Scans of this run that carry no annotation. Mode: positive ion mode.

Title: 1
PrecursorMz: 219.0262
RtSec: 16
mz: [85.0863,90.9820,104.1087,126.0330,133.0598,139.0343,147.0184,147.0782,147.1136,149.9913,150.9346,151.9509,159.0510,177.0278,177.0596,184.0410,201.1261,219.0272]
intensity: [5,4,5,5,4,5,4,4,5,32,4,7,5,4,8,5,4,100]

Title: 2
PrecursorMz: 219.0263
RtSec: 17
mz: [84.0466,85.0292,111.0026,128.0703,129.1013,130.0478,130.0843,133.0604,136.0732,148.0620,177.0235,191.0337,200.1035,201.0871,202.0545,210.1066,211.0958,219.0269]
intensity: [10,10,9,15,24,10,18,10,10,22,14,11,30,22,10,9,9,100]

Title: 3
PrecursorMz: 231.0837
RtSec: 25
mz: [84.0823,86.0979,101.0077,118.0901,127.0861,132.1022,138.0441,151.0235,152.0782,159.9660,172.9916,186.0029,186.1212,187.1405,196.1096,198.0768,215.0998,231.0850]
intensity: [16,33,13,16,20,42,13,13,14,14,19,15,12,13,16,26,45,100]

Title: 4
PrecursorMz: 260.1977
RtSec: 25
mz: [84.0857,86.0977,129.1007,132.1024,139.0391,143.0836,143.1185,147.0776,147.1116,148.0593,149.0168,150.9833,219.0292,236.9843,239.0134,243.1577,244.1853,246.9410]
intensity: [17,34,7,100,8,9,10,7,11,10,9,7,8,9,8,7,9,7]

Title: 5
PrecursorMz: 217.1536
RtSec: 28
mz: [93.0718,112.0858,114.0916,131.0905,132.1061,144.0006,147.0349,159.0166,160.0043,167.0197,173.1255,174.9638,180.0646,184.1063,199.0800,201.0921,215.1455,217.1530]
intensity: [14,8,8,7,9,7,7,8,7,7,17,10,8,9,9,8,8,100]

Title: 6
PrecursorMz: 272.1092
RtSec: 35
mz: [86.0971,110.0692,128.0710,132.1015,137.0820,138.9850,142.0536,153.0576,169.1017,173.0890,177.0377,198.9935,227.0823,231.0891,247.0034,247.2441,263.0479,272.1070]
intensity: [7,7,6,10,5,9,7,7,6,8,6,10,7,5,6,9,6,100]

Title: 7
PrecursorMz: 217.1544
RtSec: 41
mz: [84.0753,110.0680,115.9933,118.0895,125.9878,129.1003,136.0796,155.9664,167.9690,177.0135,186.0791,191.0251,192.9986,193.0480,198.1855,199.1464,211.0138,217.1534]
intensity: [12,11,11,18,14,13,15,12,11,26,12,12,11,11,12,20,18,100]

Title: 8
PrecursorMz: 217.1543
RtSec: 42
mz: [86.0970,92.0409,102.0520,115.0302,124.9942,129.1000,150.9790,158.0994,159.0686,173.1210,173.9801,184.1310,188.0603,190.0146,198.1234,202.1362,203.1189,217.1530]
intensity: [10,6,6,7,6,7,7,7,8,9,6,7,6,6,6,9,6,100]

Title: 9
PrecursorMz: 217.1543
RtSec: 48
mz: [115.0571,117.0733,118.0875,129.1041,144.0007,147.1110,148.0571,152.9825,157.0463,163.0201,173.1331,175.9725,195.0197,198.9539,200.1018,211.0458,212.9940,217.1534]
intensity: [7,9,12,9,7,13,11,7,8,9,11,10,11,7,10,7,9,100]

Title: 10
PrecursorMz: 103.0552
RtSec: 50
mz: [84.0813,84.9635,103.0548]
intensity: [4,7,100]

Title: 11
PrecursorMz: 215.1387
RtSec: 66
mz: [84.9617,100.0772,102.9705,103.0488,116.0724,118.0845,129.9963,138.0659,143.1141,150.9745,154.1257,166.9823,172.0580,191.9751,198.1107,200.1224,211.0143,215.1378]
intensity: [9,10,12,14,37,10,10,9,10,10,15,14,16,10,43,19,10,100]

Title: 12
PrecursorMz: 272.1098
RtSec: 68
mz: [116.0700,139.0212,157.1355,159.0262,165.1066,174.0977,180.9998,182.0804,185.1332,193.0915,210.1140,226.0492,226.1090,227.1139,239.0315,247.0508,255.1339,272.1080]
intensity: [5,6,5,11,6,5,10,8,9,6,6,6,6,6,7,5,6,100]

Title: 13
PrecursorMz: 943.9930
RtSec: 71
mz: [137.0471,159.0238,188.0694,201.0734,275.0303,313.3873,463.1345,510.9594,526.9736,541.0351,569.4078,619.5734,640.1108,665.1868,805.3378,872.5656,923.0223,943.9913]
intensity: [7,8,14,7,6,6,6,5,7,6,6,8,7,5,7,7,6,100]

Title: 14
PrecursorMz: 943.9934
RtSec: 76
mz: [275.0716,309.1678,364.1746,428.0997,479.1420,480.9886,485.5714,505.1294,505.4366,511.1260,553.2087,627.9922,665.3723,698.5618,760.7786,765.0326,774.7773,943.9975]
intensity: [6,8,5,10,6,8,8,6,6,7,9,6,8,6,8,6,6,100]

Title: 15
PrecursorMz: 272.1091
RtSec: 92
mz: [86.1008,89.0276,120.0813,128.0823,129.1039,155.0784,156.0751,157.1353,173.0914,185.0907,185.1275,185.1477,193.0937,197.1306,209.0950,255.0867,255.1321,272.1093]
intensity: [7,5,9,7,8,10,6,25,6,5,12,5,6,6,6,6,6,100]

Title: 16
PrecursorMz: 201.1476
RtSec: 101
mz: [86.0980,107.0812,112.0908,116.0722,120.0744,121.0782,139.0584,142.0057,147.1149,158.0984,159.0853,174.1058,175.1183,176.1194,177.1171,187.1191,199.1797,201.1465]
intensity: [100,4,10,9,7,4,4,4,8,6,5,5,28,6,14,12,11,46]

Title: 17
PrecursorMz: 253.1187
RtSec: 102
mz: [84.0462,84.0830,86.0988,104.0537,110.0723,120.0823,130.0841,136.0808,157.1069,166.0857,167.0927,175.1199,207.1117,235.1032,240.1281,244.1592,249.1206,253.1170]
intensity: [7,18,49,7,25,40,7,10,6,63,7,8,16,12,8,10,9,100]

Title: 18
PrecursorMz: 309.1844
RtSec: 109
mz: [86.0977,102.0567,116.0728,120.0810,129.1026,145.0595,158.0909,166.0894,173.1293,175.1184,183.1103,187.1422,201.1227,215.1380,300.1781,300.6791,304.1612,309.1817]
intensity: [100,6,9,10,15,6,9,12,30,16,6,32,9,25,6,8,11,45]

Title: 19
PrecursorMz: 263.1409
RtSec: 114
mz: [86.0987,87.1049,104.0547,120.0805,129.1018,132.1045,136.0787,143.1193,147.1155,150.0575,156.0738,186.1215,215.0892,215.1448,217.1372,224.1111,244.1217,263.1408]
intensity: [66,4,4,6,6,6,7,2,3,14,3,4,2,3,6,3,3,100]

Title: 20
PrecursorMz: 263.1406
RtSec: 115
mz: [86.0613,86.0986,87.1025,110.0703,120.0797,129.1023,147.1134,150.0579,169.1329,187.1384,217.1344,232.1120,233.1167,244.1578,246.1828,249.1006,253.1360,263.1395]
intensity: [5,68,10,7,12,8,5,19,6,5,4,4,4,4,5,5,4,100]

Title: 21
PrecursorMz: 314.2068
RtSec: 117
mz: [86.0984,100.0775,110.0739,116.0712,136.0758,173.1289,182.1170,199.1439,199.1782,200.1459,201.1211,215.1382,216.1236,216.1371,229.1549,279.1689,297.1800,314.2056]
intensity: [19,15,7,69,8,21,12,86,10,15,8,46,9,8,6,7,12,100]

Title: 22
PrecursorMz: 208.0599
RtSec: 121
mz: [109.1009,112.0880,120.0584,129.1043,134.0655,143.0922,144.0414,157.1075,162.0526,162.9840,163.0609,166.9801,173.1300,179.9894,190.0466,193.0834,198.0812,208.0592]
intensity: [5,6,5,11,5,6,5,5,100,7,17,7,5,7,12,5,5,55]

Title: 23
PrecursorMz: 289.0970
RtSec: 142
mz: [86.0973,116.0702,128.0702,130.0527,130.0871,154.1201,177.1099,195.0575,202.1030,215.0988,224.1647,243.0938,243.1426,245.1468,285.1271,285.1933,287.1395,289.0987]
intensity: [5,3,3,3,5,3,3,2,3,2,6,4,3,3,3,4,3,100]

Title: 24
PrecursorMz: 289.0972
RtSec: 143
mz: [86.0980,116.0727,129.0991,133.0766,164.0870,182.0837,187.1082,195.0358,202.1077,209.1254,232.1526,233.1519,233.8025,244.0739,259.0888,261.0999,287.1719,289.0958]
intensity: [14,11,11,4,4,5,4,6,8,5,4,6,4,4,8,6,13,100]

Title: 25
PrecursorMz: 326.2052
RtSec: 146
mz: [86.0994,116.0719,120.0829,129.1044,163.0891,171.1489,181.0990,195.1126,196.1232,208.0634,213.1571,229.1557,230.1573,283.1629,309.1588,311.1935,324.1834,326.2061]
intensity: [40,100,41,18,19,15,25,24,17,71,32,88,28,18,22,33,19,84]

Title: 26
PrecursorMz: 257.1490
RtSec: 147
mz: [86.0987,98.0598,101.1083,112.0772,120.0798,126.0543,127.0570,137.0204,163.1021,174.0840,194.1234,211.1431,212.1466,231.1013,239.1370,240.2010,249.0403,257.1483]
intensity: [21,59,15,14,29,100,15,14,17,18,13,93,42,13,22,21,38,51]

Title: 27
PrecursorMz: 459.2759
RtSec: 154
mz: [86.0973,122.0603,143.1202,201.1232,211.1060,215.1384,216.0985,216.1444,228.1319,229.1134,229.1544,231.1672,247.1107,342.2079,441.2125,456.2750,457.2667,459.2809]
intensity: [53,17,19,21,20,100,21,36,81,51,85,28,43,30,19,20,49,38]

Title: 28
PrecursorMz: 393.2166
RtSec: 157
mz: [86.0953,114.0960,120.0795,129.1042,132.1046,136.0745,189.1221,215.1179,215.1387,219.1145,228.1345,234.1272,235.1488,237.1352,259.0847,263.1388,273.1812,393.2175]
intensity: [47,58,48,31,27,59,32,24,26,26,22,21,34,21,35,62,100,91]

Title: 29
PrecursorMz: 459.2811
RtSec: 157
mz: [86.0983,120.0847,132.1051,136.0748,159.0903,189.1200,215.1447,229.1132,229.1488,231.1689,243.1311,245.1808,247.1080,328.1896,413.2238,456.7371,457.2182,459.2787]
intensity: [100,31,40,45,34,30,53,41,52,73,30,50,40,30,29,32,74,52]

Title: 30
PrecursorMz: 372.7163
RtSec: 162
mz: [86.0979,116.0702,132.1023,133.1056,185.1236,189.1246,197.1279,199.1048,215.1370,241.1275,242.1516,243.1334,244.1320,245.1860,261.1488,329.1959,354.2071,371.1796]
intensity: [100,8,66,4,4,8,9,9,16,7,11,47,8,11,11,6,5,5]

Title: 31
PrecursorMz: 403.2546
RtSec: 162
mz: [86.0983,110.0735,116.0721,129.0980,132.1037,136.0729,141.1074,143.1169,187.1432,215.1336,233.1478,254.1480,272.1634,294.1791,385.2408,400.8941,401.2186,403.2523]
intensity: [49,25,21,26,38,21,19,100,36,32,94,33,67,31,61,26,43,71]

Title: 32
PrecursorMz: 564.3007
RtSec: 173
mz: [86.0983,120.0822,132.1043,136.0775,159.0766,187.1017,213.1190,215.0997,219.1500,247.1415,260.1730,279.1357,362.1744,452.2865,547.2894,561.3019,562.2897,564.3022]
intensity: [13,56,19,10,19,10,15,11,46,21,10,11,21,18,10,28,25,100]

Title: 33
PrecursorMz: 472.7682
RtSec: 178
mz: [86.0979,116.0733,120.0809,187.1060,197.1283,211.1460,214.1558,215.1373,229.1230,229.1534,230.1570,231.1732,243.1304,247.1137,428.2705,470.3052,471.2285,472.7669]
intensity: [70,17,19,17,21,19,18,19,18,100,19,24,27,21,26,62,17,46]

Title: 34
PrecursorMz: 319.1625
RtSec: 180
mz: [158.9985,165.0052,222.1089,227.2536,245.1331,251.1230,256.1426,269.0815,271.0529,283.1215,283.1501,288.1458,301.1567,302.1093,302.1530,303.1737,314.1592,319.1615]
intensity: [6,7,12,5,5,5,7,6,5,8,5,5,11,6,7,10,5,100]

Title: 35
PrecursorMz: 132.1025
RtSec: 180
mz: [86.0982,90.0565,93.0230,106.0279,132.1003]
intensity: [100,6,6,9,66]

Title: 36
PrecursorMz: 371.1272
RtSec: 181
mz: [86.0985,120.0786,129.1041,136.0746,148.0770,166.0848,215.1376,227.1428,227.1747,251.1200,255.1836,259.0956,275.1731,290.1110,291.1682,327.1269,369.1316,369.1934]
intensity: [63,21,11,28,41,100,13,13,13,13,18,13,12,14,56,14,14,16]

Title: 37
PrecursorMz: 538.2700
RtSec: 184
mz: [110.0749,120.0824,129.1022,136.0790,173.1293,175.1177,213.1231,215.1386,233.1216,243.1324,279.1325,280.1275,432.7252,433.2307,535.2847,536.2675,536.3046,536.3359]
intensity: [28,30,25,21,23,19,100,33,20,36,27,21,81,39,19,39,37,24]

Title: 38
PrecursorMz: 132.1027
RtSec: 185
mz: [75.0128,86.0977,88.0145,109.0332,113.9673,120.0271,122.9624,132.1015]
intensity: [9,99,6,6,10,6,5,100]

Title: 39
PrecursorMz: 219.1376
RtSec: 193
mz: [98.9626,115.0466,121.1037,131.0870,143.9959,147.0464,149.0961,164.0829,174.0987,176.0663,177.0954,189.0406,191.1113,192.0773,201.0492,201.0965,209.0666,219.1367]
intensity: [6,9,6,18,7,6,12,7,7,6,24,7,11,8,7,7,7,100]

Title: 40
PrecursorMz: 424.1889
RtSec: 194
mz: [116.0697,120.0789,124.0742,166.0900,178.1006,180.1015,181.1029,182.0799,196.1335,281.1267,291.1884,303.1687,304.1714,327.1335,387.2558,404.2650,422.2222,424.1874]
intensity: [19,13,15,12,9,100,22,9,14,12,13,84,32,34,11,12,15,98]

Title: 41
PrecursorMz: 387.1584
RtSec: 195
mz: [86.0970,116.0719,120.0813,121.0873,126.0531,138.0921,169.0830,180.1017,181.1074,245.1241,273.1145,303.1682,304.1703,305.1841,306.1854,385.1804,385.2176]
intensity: [3,6,2,4,3,3,3,100,14,2,4,18,3,23,2,4,4]

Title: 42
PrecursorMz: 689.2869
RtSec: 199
mz: [120.0818,285.1578,343.1653,344.1715,345.1741,346.1786,466.2440,468.2456,469.2607,470.2628,565.2259,565.3017,591.3176,592.3218,686.3654,686.4095,687.3970,689.2847]
intensity: [6,9,52,86,11,6,6,9,14,7,6,18,20,12,8,8,19,100]

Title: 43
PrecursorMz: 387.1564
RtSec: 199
mz: [120.0786,126.0512,134.0971,145.0984,180.1011,181.0992,223.1064,245.1240,271.2084,273.1229,305.1865,315.1476,333.2087,353.2480,365.1178,369.1432,385.1811,385.2076]
intensity: [8,7,14,7,100,12,10,8,12,8,35,7,11,12,7,9,18,22]

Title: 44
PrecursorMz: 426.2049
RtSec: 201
mz: [120.0819,138.0921,180.0633,180.1016,181.1030,245.1909,247.0970,305.1866,306.1741,327.1317,353.2434,371.2574,389.2742,407.2539,424.1089,424.1850,424.2387,426.2025]
intensity: [4,2,3,100,12,3,2,45,6,5,3,3,2,3,4,13,3,5]

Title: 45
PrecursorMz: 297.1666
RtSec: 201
mz: [101.0566,118.0851,119.0866,137.1277,157.1020,180.1013,197.0406,222.1424,233.1520,239.1110,245.0394,259.1111,266.1333,281.1682,281.2020,291.1683,295.1568,297.1664]
intensity: [6,6,9,5,5,6,8,7,5,6,5,6,6,7,6,5,10,100]

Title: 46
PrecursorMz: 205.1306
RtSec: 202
mz: [147.0813,149.0145,150.0630,174.0710,178.0789,178.1211,186.0677,192.0027,196.1284,202.9005,205.1295]
intensity: [1,1,1,2,1,12,1,1,1,1,100]

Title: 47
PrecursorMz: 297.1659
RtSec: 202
mz: [86.0958,129.0688,130.0806,135.0815,165.1270,172.9364,178.0944,193.1427,223.1569,229.1577,241.1666,243.1539,252.0453,262.1403,265.3238,271.1169,277.0725,297.1692]
intensity: [16,7,11,12,7,10,7,9,7,10,8,10,8,8,8,8,10,100]

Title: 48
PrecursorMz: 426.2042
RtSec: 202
mz: [120.0801,136.0777,180.1006,181.1054,182.1064,207.1446,218.1241,253.1968,305.1849,306.1851,334.2423,353.2480,371.2577,372.2632,389.2694,395.2453,424.1839,424.2290]
intensity: [6,7,100,8,5,5,5,5,33,13,5,14,12,6,12,5,19,5]

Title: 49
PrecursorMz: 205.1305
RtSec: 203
mz: [93.0184,127.1077,131.9767,162.9980,178.1200,186.0655,188.1113,193.0211,196.0872,196.1169,197.1351,201.1310,205.1303]
intensity: [3,2,3,2,14,2,3,2,3,2,2,2,100]

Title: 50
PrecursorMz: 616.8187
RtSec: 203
mz: [86.0985,120.0837,139.0762,180.1065,199.1774,227.1736,235.1113,237.1217,257.1259,395.2148,459.2000,477.2126,503.7479,573.2878,584.2402,607.8123,614.3454,616.8235]
intensity: [46,16,20,16,41,41,18,19,24,16,17,20,39,17,15,18,18,100]

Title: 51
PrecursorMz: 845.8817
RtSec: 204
mz: [120.0812,187.1429,201.1227,214.1552,215.1357,219.1506,238.1239,247.1479,296.1326,373.1653,407.1705,518.2194,669.3159,841.9444,842.4252,843.3932,843.4428,845.8807]
intensity: [21,32,21,14,15,25,15,25,14,12,12,13,12,13,20,14,12,100]

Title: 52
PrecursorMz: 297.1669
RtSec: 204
mz: [87.0802,111.0827,113.9179,147.0269,153.0861,174.0336,189.1099,247.0583,259.1116,264.0694,278.1187,284.1347,287.1108,287.2069,295.1452,295.1614,295.2058,297.1642]
intensity: [7,7,10,8,8,8,8,10,8,8,11,12,7,8,10,12,8,100]

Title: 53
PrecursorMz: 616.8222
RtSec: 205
mz: [86.0983,116.0703,120.0832,195.0853,199.1838,227.1035,227.1712,229.1555,235.1045,242.1456,261.1360,302.1495,327.2227,388.1699,439.6518,613.3627,614.3450,616.8306]
intensity: [29,22,46,28,24,25,65,22,23,24,23,22,22,40,25,29,29,100]

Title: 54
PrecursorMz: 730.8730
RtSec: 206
mz: [120.0807,187.0732,203.1384,203.1688,227.1029,336.1856,357.1845,362.1664,385.2190,385.6972,522.2570,543.3274,665.3215,698.3417,727.3840,728.1116,729.3546,730.8710]
intensity: [46,12,21,11,12,12,12,25,33,13,13,13,29,18,12,15,14,100]

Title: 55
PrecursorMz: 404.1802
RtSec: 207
mz: [147.1179,173.1351,202.1215,229.1530,230.1160,255.1560,271.2073,307.1292,351.2234,368.8676,369.2360,371.2601,385.1784,386.1741,389.2723,402.2038,402.2412,404.1770]
intensity: [17,17,23,16,15,13,14,13,16,12,17,19,14,19,23,12,18,100]

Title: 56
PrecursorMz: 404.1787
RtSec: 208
mz: [86.0989,120.0802,130.0516,137.0958,175.0555,200.1227,206.0389,229.1546,230.1128,345.2425,358.1890,385.1951,385.2318,386.1631,387.1947,389.2652,402.2036,404.1802]
intensity: [24,10,11,10,9,11,9,13,19,11,12,11,10,12,11,9,13,100]

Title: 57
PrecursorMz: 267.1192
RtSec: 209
mz: [95.0505,116.0700,156.9943,163.0709,172.0782,173.0824,176.9667,179.1463,190.0903,195.0159,199.0732,221.1445,238.9288,254.0809,256.0934,258.1710,265.1265,267.1189]
intensity: [9,8,9,7,12,7,8,8,8,12,8,8,7,8,7,8,8,100]

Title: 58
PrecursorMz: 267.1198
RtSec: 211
mz: [95.0808,145.0941,147.1201,149.0118,180.0989,198.9678,202.0756,221.0974,222.1940,231.1203,242.1167,244.0815,249.1086,251.1217,256.1348,257.0964,265.1341,267.1209]
intensity: [14,9,10,8,10,14,13,11,13,14,10,8,8,8,11,9,9,100]

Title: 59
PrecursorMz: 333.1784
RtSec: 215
mz: [124.1423,131.0890,163.0779,211.1125,218.1156,236.1268,267.1697,277.1623,287.2137,288.1373,292.1365,299.2531,303.1568,311.1936,315.1965,322.1191,331.2589,333.1752]
intensity: [3,3,4,3,4,13,8,3,3,3,3,3,3,4,6,5,5,100]

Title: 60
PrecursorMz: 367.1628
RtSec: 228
mz: [114.1362,133.0668,171.1201,173.0593,181.0873,184.1341,257.1534,261.1586,261.1721,270.1079,271.1107,331.1945,347.1736,349.1895,365.1369,365.1861,365.2458,367.1606]
intensity: [3,5,5,4,4,4,4,3,3,26,7,8,4,5,5,9,3,100]

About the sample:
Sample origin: Mus musculus
Mass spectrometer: maXis
Preparation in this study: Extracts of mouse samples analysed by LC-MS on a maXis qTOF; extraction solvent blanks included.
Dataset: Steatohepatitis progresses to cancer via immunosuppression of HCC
